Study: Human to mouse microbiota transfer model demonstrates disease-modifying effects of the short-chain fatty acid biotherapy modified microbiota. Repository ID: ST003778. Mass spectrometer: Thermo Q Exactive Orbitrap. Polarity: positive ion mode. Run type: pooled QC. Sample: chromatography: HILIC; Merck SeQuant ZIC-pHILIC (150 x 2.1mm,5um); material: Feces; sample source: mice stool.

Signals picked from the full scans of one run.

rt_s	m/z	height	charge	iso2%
512	166.050	1.8e6	-	-
512	317.183	1.6e6	-	-
512	334.149	1.5e6	-	-
513	150.092	3.4e6	-	-
513	268.129	2.4e6	-	-
513	277.118	2.0e6	-	-
513	296.149	1.7e6	-	-
513	308.161	1.5e6	-	-
513	310.090	1.3e6	-	-
513	274.092	1.1e6	-	-
513	309.108	1.0e6	-	-
514	395.202	1.3e6	-	-
514	154.087	1.3e6	-	-
514	351.176	1.1e6	-	-
515	194.082	5.7e6	-	-
515	366.154	2.4e6	-	-
515	221.122	2.1e6	-	-
515	335.124	1.5e6	-	-
515	255.098	1.5e6	-	-
516	289.119	2.7e6	-	-
516	235.102	2.4e6	-	-
516	232.108	1.6e6	-	-
516	338.184	1.6e6	-	-
516	346.149	1.3e6	-	-
516	251.102	5.7e6	-	-
516	362.181	1.9e6	-	-
516	400.158	1.2e6	-	-
516	429.166	1.1e6	-	-
517	284.149	4.6e6	-	-
517	250.094	3.1e6	-	-
517	356.134	2.2e6	-	-
517	330.155	1.5e6	-	-
517	337.138	1.3e6	-	-
518	245.059	3.6e6	-	-
518	170.093	3.2e6	-	-
518	118.086	1.2e6	-	-
518	173.093	1.2e6	-	-
519	252.098	1.2e6	-	-
520	281.077	2.2e6	-	-
520	243.118	1.2e6	-	-
520	172.109	1.0e6	-	-
521	231.106	5.1e6	-	-
521	184.061	3.0e6	-	-
521	216.098	2.3e6	-	-
521	218.049	1.5e6	-	-
521	219.098	1.5e6	-	-
521	358.109	1.0e6	-	-
522	268.105	5.8e6	-	-
522	196.108	1.6e6	-	-
522	465.190	1.5e6	-	-
522	191.082	1.1e6	-	-
524	246.145	4.9e6	-	-
524	272.125	2.6e6	-	-
524	324.129	2.5e6	-	-
524	197.129	1.5e6	-	-
524	317.136	1.3e6	-	-
524	180.075	1.2e6	-	-
525	289.093	3.6e6	-	-
525	220.082	3.0e6	-	-
525	164.092	2.8e6	-	-
525	188.038	2.7e6	-	-
525	344.199	1.6e6	-	-
525	280.155	1.1e6	-	-
526	382.114	2.1e6	-	-
526	216.070	1.7e6	-	-
526	313.153	1.4e6	-	-
526	134.027	1.3e6	-	-
526	327.170	1.3e6	-	-
526	197.065	1.2e6	-	-
526	168.102	1.1e6	-	-
526	278.125	3.6e6	-	-
526	373.281	2.7e6	-	-
526	435.236	1.9e6	-	-
526	287.161	1.7e6	-	-
526	399.179	1.3e6	-	-
527	455.117	2.0e6	-	-
527	185.081	1.4e6	-	-
527	386.145	1.4e6	-	-
527	251.140	1.2e6	-	-
528	202.108	5.1e6	-	-
528	280.129	3.6e6	-	-
528	250.072	1.2e6	-	-
528	203.056	1.1e6	-	-
529	225.124	5.2e6	-	-
529	229.098	4.3e6	-	-
529	347.194	1.3e6	-	-
529	123.044	1.2e6	-	-
529	283.165	1.1e6	-	-
529	374.205	1.0e6	-	-
530	448.218	2.1e6	-	-
530	286.161	1.6e6	-	-
530	245.150	1.1e6	-	-
531	233.114	1.5e6	-	-
532	126.092	1.4e6	-	-
532	279.096	1.2e6	-	-
533	304.139	3.5e6	-	-
533	301.139	2.5e6	-	-
533	343.151	2.3e6	-	-
533	313.090	1.5e6	-	-
533	244.099	1.3e6	-	-
534	283.080	1.3e6	-	-
535	306.145	4.6e6	-	-
535	204.087	4.5e6	-	-
535	224.129	3.4e6	-	-
535	214.072	2.4e6	-	-
535	238.094	2.1e6	-	-
535	331.129	1.5e6	-	-
535	407.192	1.4e6	-	-
536	167.046	5.5e6	-	-
536	208.097	4.5e6	-	-
536	299.123	2.8e6	-	-
536	204.044	1.7e6	-	-
536	210.098	1.5e6	-	-
536	136.076	1.4e6	-	-
536	318.098	1.1e6	-	-
536	381.165	1.7e6	-	-
536	360.129	1.3e6	-	-
536	298.142	1.3e6	-	-
538	197.104	4.6e6	-	-
538	330.118	2.4e6	-	-
539	260.092	3.8e6	-	-
539	273.117	1.5e6	-	-
539	166.108	1.2e6	-	-
539	465.272	1.2e6	-	-
539	424.209	1.1e6	-	-
540	333.145	2.0e6	-	-
540	432.198	1.7e6	-	-
540	399.178	1.2e6	-	-
540	156.077	1.2e6	-	-
540	249.086	1.1e6	-	-
540	330.183	1.1e6	-	-
540	259.081	1.1e6	-	-
541	255.146	1.7e6	-	-
542	292.191	1.4e6	-	-
542	294.098	1.3e6	-	-
542	305.150	1.1e6	-	-
542	231.052	1.1e6	-	-
543	210.088	4.4e6	-	-
543	231.114	3.1e6	-	-
543	357.183	2.5e6	-	-
543	99.055	2.1e6	-	-
543	308.113	1.8e6	-	-
543	380.180	1.5e6	-	-
543	434.166	1.3e6	-	-
543	240.135	1.2e6	-	-
544	234.077	4.5e6	-	-
544	234.134	4.2e6	-	-
544	126.066	1.6e6	-	-
544	361.140	1.2e6	-	-
544	289.213	1.1e6	-	-
544	281.126	1.1e6	-	-
544	247.092	1.1e6	-	-
545	111.055	1.0e6	-	-
546	350.165	1.5e6	-	-
546	191.082	1.3e6	-	-
546	367.150	1.2e6	-	-
546	362.144	1.1e6	-	-
546	263.124	1.1e6	-	-
546	117.055	3.1e6	-	-
546	208.083	1.6e6	-	-
546	317.170	1.3e6	-	-
546	278.115	1.3e6	-	-
546	132.066	1.1e6	-	-
547	332.159	3.6e6	1	-
547	316.138	2.6e6	-	-
547	354.203	2.2e6	-	-
547	328.154	1.2e6	-	-
548	253.155	1.6e6	-	-
548	255.098	1.3e6	-	-
548	199.061	1.1e6	-	-
549	326.123	5.5e6	-	-
549	308.135	3.0e6	-	-
549	203.092	2.0e6	-	-
549	263.103	1.6e6	-	-
549	124.040	1.0e6	-	-
551	274.129	5.5e6	-	-
551	379.172	3.5e6	-	-
551	176.129	3.4e6	-	-
551	282.120	3.1e6	-	-
551	296.162	2.2e6	-	-
551	320.198	1.4e6	-	-
551	345.087	1.4e6	-	-
551	186.124	1.2e6	-	-
551	337.177	1.2e6	-	-
551	264.123	1.1e6	-	-
551	322.113	1.0e6	-	-
552	259.149	1.3e6	-	-
552	261.145	1.2e6	-	-
552	285.129	1.1e6	-	-
553	159.077	2.6e6	-	-
553	239.123	2.3e6	-	-
553	146.060	2.1e6	-	-
553	421.162	1.3e6	-	-
554	209.103	5.4e6	-	-
554	338.172	2.7e6	-	-
554	293.186	2.0e6	-	-
554	189.096	1.6e6	-	-
554	347.194	1.1e6	-	-
554	283.166	1.0e6	-	-
555	296.113	5.5e6	-	-
555	164.092	4.8e6	-	-
555	286.107	1.9e6	-	-
555	330.183	1.2e6	-	-
555	253.071	1.2e6	-	-
555	375.176	1.1e6	-	-
555	212.129	1.1e6	-	-
555	340.139	1.1e6	-	-
555	208.118	3.8e6	-	-
555	349.140	2.7e6	-	-
555	257.150	2.4e6	-	-
555	232.061	1.4e6	-	-
555	238.144	1.0e6	-	-
556	254.139	4.4e6	-	-
556	467.251	2.3e6	-	-
556	336.192	2.2e6	-	-
556	218.093	2.1e6	-	-
556	334.129	1.3e6	-	-
556	381.166	1.2e6	-	-
556	293.150	1.2e6	-	-
556	300.107	1.2e6	-	-
557	140.071	4.0e6	-	-
557	99.044	3.5e6	-	-
557	291.108	2.9e6	-	-
557	218.139	2.6e6	-	-
557	406.209	2.3e6	-	-
557	269.150	2.3e6	-	-
557	556.167	1.8e6	-	-
557	220.108	1.8e6	-	-
557	171.084	1.1e6	-	-
557	215.125	1.1e6	-	-
557	318.182	1.0e6	-	-
558	154.087	5.5e6	-	-
558	184.061	3.3e6	-	-
558	216.070	2.6e6	-	-
558	180.066	1.4e6	-	-
559	360.165	3.7e6	-	-
559	322.143	3.5e6	-	-
559	366.214	1.4e6	-	-
559	210.123	1.1e6	-	-
559	412.162	1.1e6	-	-
560	172.109	4.1e6	-	-
560	198.113	2.1e6	-	-
560	138.043	1.9e6	-	-
560	455.117	1.7e6	-	-
560	342.119	1.3e6	-	-
560	374.145	1.2e6	-	-
560	324.109	1.1e6	-	-
560	404.155	1.0e6	-	-
561	284.125	5.2e6	-	-
561	275.076	4.2e6	-	-
561	409.173	3.6e6	-	-
561	276.159	2.1e6	-	-
561	523.227	1.5e6	-	-
561	267.121	1.4e6	-	-
561	168.033	1.2e6	-	-
561	382.209	1.2e6	-	-
561	285.144	1.2e6	-	-
562	111.044	3.2e6	-	-
562	110.060	2.0e6	-	-
562	241.071	1.6e6	-	-
562	250.072	1.1e6	-	-
563	162.077	3.7e6	-	-
563	126.022	1.1e6	-	-
563	354.118	1.1e6	-	-
564	329.183	1.5e6	-	-
564	364.187	1.2e6	-	-
564	356.147	1.2e6	-	-
565	318.155	1.6e6	-	-
565	209.118	1.4e6	-	-
565	262.165	5.8e6	-	-
565	334.093	2.9e6	-	-
565	295.158	2.2e6	-	-
565	332.134	2.0e6	-	-
565	186.113	1.8e6	-	-
565	179.082	1.6e6	-	-
565	321.157	1.5e6	-	-
565	188.038	1.4e6	-	-
565	174.022	1.4e6	-	-
565	317.135	1.0e6	-	-
566	175.108	2.1e6	-	-
566	303.135	1.8e6	-	-
566	227.128	1.6e6	-	-
566	327.127	1.5e6	-	-
566	254.114	1.2e6	-	-
566	277.086	1.2e6	-	-
566	233.093	1.1e6	-	-
567	113.035	2.1e6	-	-
567	183.085	1.5e6	-	-
567	309.097	1.2e6	-	-
567	367.150	1.1e6	-	-
567	169.050	1.1e6	-	-
568	252.109	2.6e6	-	-
568	247.082	1.9e6	-	-
568	227.092	1.3e6	-	-
568	394.198	1.1e6	-	-
568	382.150	1.0e6	-	-
569	324.144	3.1e6	-	-
569	264.110	2.8e6	-	-
569	310.150	1.8e6	-	-
570	152.071	4.9e6	-	-
570	225.124	3.9e6	-	-
570	355.186	2.2e6	-	-
570	394.162	2.1e6	-	-
570	347.158	1.9e6	-	-
570	196.084	1.4e6	-	-
571	396.193	1.7e6	-	-
571	295.104	1.0e6	-	-
572	339.154	2.8e6	-	-
572	374.237	1.4e6	-	-
572	341.263	1.4e6	-	-
573	112.039	5.7e6	-	-
573	292.140	5.2e6	-	-
573	387.176	3.0e6	-	-
573	245.150	2.7e6	-	-
573	288.125	1.8e6	-	-
573	374.206	1.5e6	-	-
573	243.098	1.3e6	-	-
573	380.179	1.1e6	-	-
573	172.061	1.0e6	-	-
574	224.104	2.9e6	-	-
575	383.146	1.3e6	-	-
575	201.124	1.1e6	-	-
575	314.122	4.6e6	-	-
575	390.187	2.1e6	-	-
575	352.140	1.4e6	-	-
575	333.116	1.1e6	-	-
576	328.161	2.8e6	-	-
576	345.166	2.1e6	-	-
576	244.082	1.9e6	-	-
576	376.160	1.8e6	-	-
576	481.303	1.4e6	-	-
576	141.114	1.3e6	-	-
576	250.094	1.3e6	-	-
576	292.166	1.2e6	-	-
576	170.093	1.2e6	-	-
576	350.207	1.1e6	-	-
577	205.119	3.4e6	-	-
577	436.183	2.8e6	-	-
577	303.155	2.4e6	-	-
577	341.134	1.5e6	-	-
577	295.185	1.3e6	-	-
577	362.144	1.1e6	-	-
578	309.145	4.6e6	-	-
578	214.119	2.5e6	-	-
578	166.050	1.6e6	-	-
578	370.165	1.4e6	-	-
578	275.102	1.0e6	-	-
579	158.118	5.5e6	-	-
579	359.266	2.2e6	-	-
579	235.108	1.7e6	-	-
579	201.107	1.3e6	-	-
579	241.082	1.1e6	-	-
580	330.214	1.8e6	-	-
580	400.160	1.8e6	-	-
580	100.039	1.4e6	-	-
580	300.107	1.1e6	-	-
581	247.108	5.6e6	-	-
581	286.093	1.9e6	-	-
581	266.114	1.7e6	-	-
581	377.135	1.2e6	-	-
582	238.083	4.0e6	-	-
582	278.065	1.1e6	-	-
582	181.098	1.0e6	-	-
583	239.114	4.8e6	-	-
583	177.066	2.8e6	-	-
583	238.071	2.5e6	-	-
583	586.178	2.3e6	-	-
584	270.134	5.0e6	-	-
584	210.113	3.9e6	-	-
584	264.145	2.4e6	-	-
584	228.124	2.3e6	-	-
584	346.149	1.6e6	-	-
584	249.087	1.3e6	-	-
584	362.181	1.3e6	-	-
585	248.150	2.6e6	-	-
585	212.104	2.4e6	-	-
585	259.080	1.6e6	-	-
585	212.140	1.2e6	-	-
585	317.135	1.1e6	-	-
585	364.159	1.1e6	-	-
585	138.055	2.0e6	-	-
585	274.141	1.0e6	-	-
586	265.192	4.7e6	-	-
586	254.124	3.0e6	-	-
586	264.073	1.1e6	-	-
587	344.183	2.2e6	-	-
587	203.103	1.9e6	-	-
587	209.093	1.5e6	-	-
587	421.161	1.4e6	-	-
587	387.272	1.4e6	-	-
587	368.134	1.2e6	-	-
587	653.326	1.2e6	-	-
587	371.182	1.1e6	-	-
587	392.156	1.1e6	-	-
587	235.072	1.0e6	-	-
588	154.098	5.7e6	-	-
588	217.072	2.0e6	-	-
588	416.156	1.8e6	-	-
588	202.072	1.8e6	-	-
588	299.161	1.7e6	-	-
